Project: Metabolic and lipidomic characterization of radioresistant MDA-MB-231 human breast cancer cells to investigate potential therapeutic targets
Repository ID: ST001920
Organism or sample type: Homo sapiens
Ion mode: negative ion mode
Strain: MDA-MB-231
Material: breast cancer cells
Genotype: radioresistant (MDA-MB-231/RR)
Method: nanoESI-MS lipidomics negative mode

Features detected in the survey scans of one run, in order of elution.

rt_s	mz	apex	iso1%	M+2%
50	591.3	3.8e3	-	-
50	600.0	3.6e3	-	-
50	766.5	3.2e3	69	-
50	635.0	3.0e3	-	-
50	761.4	5.2e3	-	-
50	606.4	4.8e3	-	-
50	581.8	4.4e3	-	-
50	552.1	3.9e3	-	-
50	720.6	2.9e3	-	-
50	812.5	2.7e3	64	-
50	604.4	2.7e3	-	-
50	615.7	5.8e3	-	-
50	578.4	5.1e3	-	-
50	633.0	3.5e3	-	-
50	598.4	3.5e3	-	-
50	721.6	3.4e3	-	-
50	834.3	3.4e3	-	-
50	1090.2	3.1e3	-	-
50	774.8	2.7e3	-	-
50	611.1	6.5e3	-	-
50	784.9	6.3e3	-	-
50	613.0	4.8e3	-	-
50	558.2	4.7e3	-	-
50	632.9	4.2e3	-	-
50	775.7	3.4e3	-	-
50	623.2	2.8e3	-	-
50	844.4	2.8e3	77	-
50	558.2	4.7e3	-	-
50	591.7	3.6e3	-	-
50	577.6	3.5e3	-	-
50	597.4	3.3e3	-	-
50	1042.6	3.3e3	-	-
50	549.3	3.1e3	-	-
51	588.0	5.8e3	-	-
51	576.1	5.1e3	-	-
51	590.1	4.7e3	-	-
51	534.1	4.0e3	-	-
51	832.6	3.5e3	-	-
51	576.5	3.2e3	-	-
51	812.6	2.7e3	-	-
51	535.7	4.5e3	-	-
51	613.1	4.2e3	-	-
51	577.7	3.7e3	-	-
51	831.9	2.8e3	-	-
51	889.8	2.8e3	-	-
51	748.6	6.2e3	-	-
51	560.0	5.0e3	-	-
51	549.7	2.7e3	-	-
51	583.6	6.9e3	-	-
51	509.1	5.6e3	-	-
51	567.8	4.2e3	-	-
51	552.2	3.8e3	-	-
51	1014.5	2.8e3	-	-
51	538.1	5.6e3	-	-
51	539.4	5.7e3	-	-
51	588.9	4.0e3	-	-
51	533.2	3.3e3	-	-
52	560.6	7.0e3	-	-
52	511.0	4.7e3	49	-
52	590.4	3.3e3	-	-
52	533.1	2.8e3	-	-
52	539.2	6.0e3	-	-
52	535.8	5.6e3	-	-
52	536.3	5.6e3	-	-
52	761.7	3.6e3	-	-
52	510.6	3.1e3	-	-
52	623.3	3.1e3	-	-
52	567.1	5.0e3	-	-
52	594.8	3.6e3	-	-
52	749.6	3.5e3	-	-
52	511.2	3.5e3	-	-
52	887.1	3.3e3	-	-
52	578.5	4.6e3	-	-
52	810.6	3.4e3	74	-
52	1042.8	3.1e3	-	-
52	886.6	6.5e3	-	-
52	887.6	6.2e3	-	-
52	836.2	3.0e3	-	-
52	595.3	4.9e3	-	-
52	595.7	4.5e3	-	-
52	809.9	4.3e3	-	-
52	861.6	4.1e3	-	-
52	1040.4	3.9e3	-	-
52	757.6	3.4e3	-	-
52	626.1	3.3e3	-	-
52	591.9	3.2e3	-	-
52	863.8	5.5e3	-	-
52	630.9	5.1e3	-	-
52	582.0	4.9e3	-	-
52	551.0	3.8e3	-	-
52	549.1	3.2e3	-	-
52	861.9	3.0e3	-	-
52	590.0	5.0e3	-	-
52	1067.3	4.9e3	-	-
52	819.4	4.3e3	55	-
52	1069.3	3.1e3	-	-
52	1069.9	2.9e3	66	-
52	569.0	2.9e3	-	-
53	806.5	4.8e3	-	-
53	596.7	3.7e3	-	-
53	758.5	4.3e3	-	-
53	1066.9	3.7e3	-	-
53	600.3	3.3e3	-	-
53	591.2	3.3e3	-	-
53	624.1	3.1e3	-	-
53	791.5	2.9e3	-	-
53	718.6	5.9e3	-	-
53	558.2	5.0e3	-	-
53	776.6	4.5e3	-	-
53	580.2	4.3e3	-	-
53	831.5	3.7e3	-	-
53	1041.5	3.0e3	-	-
53	1038.3	3.0e3	-	-
53	1089.2	2.8e3	-	-
53	888.8	3.4e3	-	-
53	1039.5	3.4e3	-	-
53	1062.3	3.1e3	-	-
53	642.2	3.1e3	-	-
53	1068.7	2.8e3	-	-
53	758.4	5.4e3	-	-
53	818.4	4.8e3	-	-
53	630.2	3.9e3	-	-
53	593.5	3.6e3	-	-
53	746.5	3.5e3	-	-
53	550.4	3.3e3	-	-
53	1062.6	3.2e3	-	-
53	1060.5	3.0e3	-	-
53	1064.4	2.8e3	-	-
53	642.5	2.8e3	-	-
53	659.0	2.7e3	-	-
53	811.3	2.7e3	-	-
53	1039.3	3.2e3	-	-
53	1031.0	2.8e3	-	-
53	1059.9	2.6e3	-	-
53	611.4	6.9e3	-	-
53	805.3	5.2e3	-	-
53	550.0	4.3e3	-	-
53	808.6	6.5e3	-	-
53	789.2	6.1e3	-	-
53	568.1	5.2e3	-	-
53	819.4	4.9e3	-	-
53	775.6	4.1e3	-	-
53	534.2	3.3e3	-	-
53	865.5	3.0e3	64	-
53	577.4	2.9e3	-	-
54	596.4	6.1e3	-	-
54	567.4	5.1e3	-	-
54	810.2	4.3e3	-	-
54	539.5	4.2e3	-	-
54	716.6	2.8e3	-	-
54	1042.5	2.8e3	-	-
54	863.7	5.1e3	-	-
54	632.1	4.0e3	-	-
54	550.1	4.2e3	-	-
54	762.5	4.0e3	-	-
54	831.2	3.6e3	-	-
54	1067.7	3.2e3	-	-
54	1090.3	2.8e3	-	-
54	607.1	7.0e3	-	-
54	557.1	5.5e3	-	-
54	790.4	5.1e3	65	-
54	833.8	3.9e3	-	-
54	1066.0	3.8e3	-	-
54	836.5	3.7e3	-	-
54	1068.0	3.3e3	-	-
54	792.3	3.2e3	-	-
54	883.6	2.8e3	-	-
54	640.2	4.1e3	-	-
54	1065.6	4.0e3	-	-
54	581.0	3.9e3	-	-
54	1086.7	3.0e3	-	-
54	631.9	3.0e3	-	-
54	812.4	2.9e3	-	-
54	784.2	5.2e3	-	-
54	831.6	4.7e3	-	-
54	632.8	4.1e3	-	-
54	721.6	3.2e3	-	-
54	1040.4	3.0e3	-	-
54	556.3	2.9e3	-	-
54	587.7	5.5e3	-	-
54	719.6	4.3e3	-	-
54	590.4	3.1e3	-	-
54	642.0	2.8e3	-	-
54	1058.0	2.8e3	-	-
54	508.7	3.7e3	-	-
54	510.3	2.7e3	-	-
55	806.6	6.3e3	-	-
55	612.7	6.0e3	-	-
55	633.2	4.7e3	-	-
55	836.1	2.7e3	-	-
55	593.7	6.6e3	-	-
55	789.5	6.4e3	-	-
55	511.1	4.6e3	-	-
55	762.3	3.4e3	-	-
55	1087.1	2.9e3	-	-
55	656.1	2.8e3	58	-
55	568.2	4.9e3	50	-
55	784.9	4.2e3	-	-
55	834.6	3.9e3	-	-
55	1038.6	2.8e3	-	-
55	611.7	4.9e3	-	-
55	774.6	4.5e3	73	-
55	640.4	4.1e3	-	-
55	766.6	3.8e3	-	-
55	1066.7	3.4e3	-	-
55	533.0	3.1e3	-	-
55	1061.7	2.9e3	-	-
55	535.7	6.0e3	-	-
55	558.5	5.2e3	-	-
55	509.0	5.0e3	-	-
55	811.3	3.0e3	-	-
55	600.4	2.8e3	-	-
55	1012.5	3.6e3	72	-
55	776.7	3.1e3	-	-
55	579.9	2.9e3	-	-
55	551.2	4.0e3	-	-
55	556.4	3.6e3	-	-
55	579.1	3.3e3	-	-
55	1065.0	2.9e3	-	-
55	748.8	6.0e3	58	-
55	539.1	5.6e3	-	-
55	863.6	4.5e3	-	-
55	576.1	4.5e3	-	-
55	567.1	4.3e3	-	-
55	750.6	4.1e3	60	-
55	641.9	3.0e3	-	-
55	626.1	2.8e3	-	-
55	845.4	2.7e3	-	-
55	591.7	2.7e3	-	-
56	818.4	4.6e3	-	-
56	617.8	2.8e3	-	-
56	538.5	5.0e3	-	-
56	592.8	3.1e3	-	-
56	591.4	3.1e3	-	-
56	792.5	2.9e3	-	-
56	1068.8	3.6e3	-	-
56	744.7	3.3e3	-	-
56	631.7	3.2e3	-	-
56	642.1	3.1e3	-	-
56	765.5	2.8e3	-	-
56	808.9	5.4e3	-	-
56	818.5	5.0e3	-	-
56	580.2	4.8e3	-	-
56	640.0	4.1e3	-	-
56	600.0	3.8e3	-	-
56	783.7	3.8e3	-	-
56	844.5	3.4e3	-	-
56	722.6	3.3e3	-	-
56	581.5	3.3e3	-	-
56	533.9	3.0e3	-	-
56	1065.2	2.7e3	-	-
56	718.6	6.7e3	-	-
56	761.5	6.0e3	-	-
56	759.5	4.6e3	-	-
56	773.8	2.8e3	-	-
56	611.3	6.2e3	-	-
56	761.3	6.2e3	-	-
56	1087.5	3.7e3	-	-
56	838.5	3.0e3	-	-
56	772.6	2.7e3	-	-
56	590.2	5.1e3	-	-
56	1064.4	3.3e3	-	-
56	510.6	3.0e3	-	-
56	745.6	3.0e3	-	-
57	600.0	3.8e3	-	-
57	861.6	3.8e3	-	-
57	549.3	2.8e3	-	-
57	1086.7	2.7e3	-	-
57	568.2	6.0e3	-	-
57	582.2	6.0e3	-	-
57	558.4	5.7e3	-	-
57	534.3	4.1e3	-	-
57	1066.2	3.9e3	-	-
57	790.0	3.6e3	-	-
57	1058.5	2.6e3	-	-
57	721.6	3.7e3	-	-
57	551.1	3.6e3	-	-
57	598.3	3.3e3	-	-
57	626.1	3.0e3	-	-
57	888.5	2.9e3	-	-
57	611.0	6.6e3	-	-
57	612.9	5.9e3	-	-
57	758.1	5.6e3	-	-
57	566.7	5.3e3	-	-
57	630.2	4.4e3	-	-
57	597.2	4.1e3	-	-
57	1040.0	4.0e3	-	-
57	581.1	3.6e3	-	-
57	816.3	3.2e3	-	-
57	559.4	5.7e3	-	-
57	805.6	5.0e3	-	-
57	865.6	3.3e3	68	-
57	764.5	3.0e3	-	-
57	861.8	2.7e3	-	-
57	718.6	6.7e3	-	-
57	611.9	6.5e3	-	-
57	758.1	5.8e3	-	-
57	1064.9	4.3e3	90	-
57	634.9	3.3e3	-	-
57	746.6	3.1e3	-	-
57	750.8	3.0e3	73	-
57	1052.7	2.7e3	-	-
57	1061.1	2.6e3	-	-
57	887.6	5.8e3	-	-
57	750.7	4.3e3	50	-
57	804.4	3.4e3	-	-
57	569.1	3.3e3	-	-
57	593.0	3.0e3	-	-
57	837.6	3.0e3	-	-
57	1040.7	3.6e3	-	-
57	510.8	3.6e3	-	-
57	577.2	3.2e3	-	-
57	577.1	3.0e3	-	-
58	578.1	5.8e3	-	-
58	806.8	5.6e3	-	-
58	719.6	3.9e3	-	-
58	606.0	3.3e3	-	-
58	617.0	3.3e3	-	-
58	720.6	3.1e3	-	-
58	639.0	2.7e3	-	-
58	552.3	3.4e3	-	-
58	1038.7	3.3e3	-	-
58	604.9	3.2e3	-	-
58	634.1	3.1e3	-	-
58	1012.5	2.8e3	-	-
58	886.6	5.9e3	-	-
58	537.9	4.9e3	-	-
58	1040.5	3.8e3	-	-
58	614.4	3.7e3	-	-
58	1088.2	2.8e3	-	-
58	791.4	2.8e3	-	-
58	767.6	2.7e3	-	-
58	606.9	6.5e3	-	-
58	615.8	5.9e3	-	-
58	863.6	4.9e3	57	-
58	590.1	4.7e3	-	-
58	719.6	4.5e3	-	-
58	783.4	3.7e3	-	-
58	805.3	3.7e3	-	-
58	551.2	3.7e3	-	-
58	613.6	3.6e3	-	-
58	810.8	3.4e3	-	-
58	812.4	2.6e3	71	-
58	618.0	3.6e3	-	-
58	1042.6	2.8e3	-	-
58	557.1	4.2e3	-	-
58	833.5	4.0e3	-	-
58	600.5	3.0e3	-	-
58	641.1	2.8e3	-	-
58	580.2	4.9e3	-	-
58	791.4	3.2e3	-	-
58	612.2	6.0e3	-	-
58	775.6	4.8e3	-	-
58	759.2	4.3e3	-	-
58	607.6	3.9e3	-	-
58	831.4	3.6e3	-	-
58	633.4	3.2e3	-	-
59	560.9	6.9e3	-	-
59	610.7	6.9e3	-	-
59	784.5	4.3e3	-	-
59	861.7	3.7e3	67	-
59	558.5	5.5e3	-	-
59	766.5	4.1e3	-	-
59	749.6	3.9e3	-	-
59	792.6	3.1e3	-	-
59	626.5	2.7e3	-	-
59	534.4	5.5e3	-	-
59	588.3	4.3e3	-	-
59	579.5	3.2e3	-	-
59	883.6	3.2e3	-	-
59	751.6	3.0e3	-	-
59	1086.2	2.8e3	101	-
59	834.5	5.6e3	85	-
59	614.1	4.8e3	-	-
59	819.6	4.2e3	54	-
59	591.0	3.3e3	-	-
59	539.2	5.7e3	-	-
59	613.0	5.6e3	-	-
59	832.8	3.3e3	-	-
59	638.2	2.7e3	-	-
59	774.4	4.0e3	-	-
59	773.6	3.6e3	-	-
59	511.2	3.6e3	-	-
59	576.1	3.5e3	-	-
59	1067.4	3.3e3	-	-
59	1039.5	3.1e3	-	-
59	757.6	3.0e3	-	-
59	864.6	2.9e3	75	-
59	746.5	2.9e3	-	-
59	1069.6	2.7e3	-	-
59	790.6	4.9e3	59	-
59	538.7	3.8e3	-	-
59	831.9	3.3e3	-	-
59	611.6	4.8e3	-	-
59	606.3	4.6e3	-	-
59	631.0	4.2e3	-	-
59	579.9	3.9e3	-	-
59	721.6	3.2e3	-	-
59	533.1	3.1e3	-	-
59	816.5	2.7e3	-	-
